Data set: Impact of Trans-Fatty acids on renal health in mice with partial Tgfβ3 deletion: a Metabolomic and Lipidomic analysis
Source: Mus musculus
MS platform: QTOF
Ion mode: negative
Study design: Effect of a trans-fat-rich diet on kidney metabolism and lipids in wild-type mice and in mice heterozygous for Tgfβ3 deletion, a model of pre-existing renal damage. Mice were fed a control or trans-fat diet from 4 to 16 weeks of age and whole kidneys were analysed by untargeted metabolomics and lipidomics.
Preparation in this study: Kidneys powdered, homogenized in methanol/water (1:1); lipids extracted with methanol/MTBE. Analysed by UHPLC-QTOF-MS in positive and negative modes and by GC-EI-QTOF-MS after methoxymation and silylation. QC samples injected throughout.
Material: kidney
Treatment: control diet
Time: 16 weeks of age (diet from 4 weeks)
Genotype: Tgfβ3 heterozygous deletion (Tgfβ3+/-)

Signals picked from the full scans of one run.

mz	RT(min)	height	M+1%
91.912	33.55	1.9e4	-
217.861	33.55	1.5e4	-
136.910	33.55	1.3e4	-
129.881	33.55	9.1e3	-
262.859	33.55	6.7e3	-
278.988	33.55	6.6e3	-
228.991	33.55	6.6e3	-
94.917	33.55	4.8e3	-
230.986	33.57	8.8e4	5
280.984	33.57	7.6e4	7
330.980	33.57	7.0e4	7
180.989	33.57	4.2e4	5
480.971	33.57	3.8e4	-
130.993	33.57	3.7e4	-
530.967	33.57	3.3e4	-
694.956	33.57	2.0e4	14
982.990	33.57	1.3e4	-
98.955	33.57	1.0e4	-
328.983	33.57	3.7e3	-
125.873	33.58	1.1e5	-
127.870	33.58	7.6e4	-
160.842	33.58	4.2e4	-
162.839	33.58	3.6e4	8
580.964	33.58	2.5e4	15
630.960	33.58	2.1e4	15
744.953	33.58	2.0e4	17
126.881	33.58	1.9e4	-
644.959	33.58	1.7e4	15
680.957	33.58	1.6e4	17
265.148	33.58	1.5e4	14
129.867	33.58	1.2e4	-
141.868	33.58	1.2e4	-
128.878	33.58	1.2e4	-
156.997	33.58	1.1e4	-
730.954	33.58	1.1e4	-
122.895	33.58	8.5e3	-
143.865	33.58	8.1e3	-
293.180	33.58	7.0e3	14
135.903	33.58	6.7e3	-
123.878	33.58	6.4e3	-
363.925	33.58	6.3e3	-
309.175	33.58	6.0e3	-
144.871	33.58	5.2e3	-
238.859	33.58	4.5e3	-
431.977	33.58	4.3e3	-
172.867	33.58	4.3e3	-
297.153	33.58	4.1e3	-
207.834	33.58	4.0e3	-
233.862	33.58	3.9e3	-
353.201	33.58	3.5e3	-
325.185	33.60	3.3e4	20
794.949	33.60	1.6e4	18
373.954	33.60	1.6e4	24
311.169	33.60	1.4e4	19
181.926	33.60	1.2e4	-
289.907	33.60	8.9e3	19
254.937	33.60	8.1e3	-
180.917	33.60	7.7e3	-
339.201	33.60	7.7e3	20
215.886	33.60	7.5e3	-
200.864	33.60	7.3e3	-
225.916	33.60	6.5e3	-
328.957	33.60	6.4e3	24
99.926	33.60	6.1e3	-
216.894	33.60	5.3e3	-
170.871	33.60	5.2e3	-
202.861	33.60	4.8e3	-
183.923	33.60	4.4e3	-
365.922	33.60	4.3e3	-
256.935	33.60	3.8e3	-
93.910	33.62	7.8e3	-
299.935	33.62	7.6e3	17
166.995	33.68	4.2e3	-
114.949	33.68	3.6e3	-
218.869	33.70	7.4e3	-
116.929	33.70	5.4e3	-
192.993	33.72	9.7e3	-
202.929	33.73	3.6e3	-
352.856	33.75	1.6e4	-
123.005	33.77	3.8e3	-
136.984	33.80	4.2e4	-
180.974	33.80	4.1e4	-
92.994	33.82	1.6e4	-
154.991	33.82	4.1e3	-
236.952	33.82	3.6e3	-
154.975	33.85	1.1e4	-
147.965	33.85	8.1e3	-
191.955	33.93	6.5e3	-
108.989	33.93	5.4e3	-
110.984	33.95	1.2e4	-
235.944	33.97	1.4e4	-
480.970	34.27	5.4e3	14
154.990	34.38	3.7e3	-
530.967	34.45	4.6e3	-
580.964	34.67	3.6e3	-
281.968	34.82	4.3e3	-
121.030	39.85	4.3e3	-
213.056	39.89	6.2e3	-
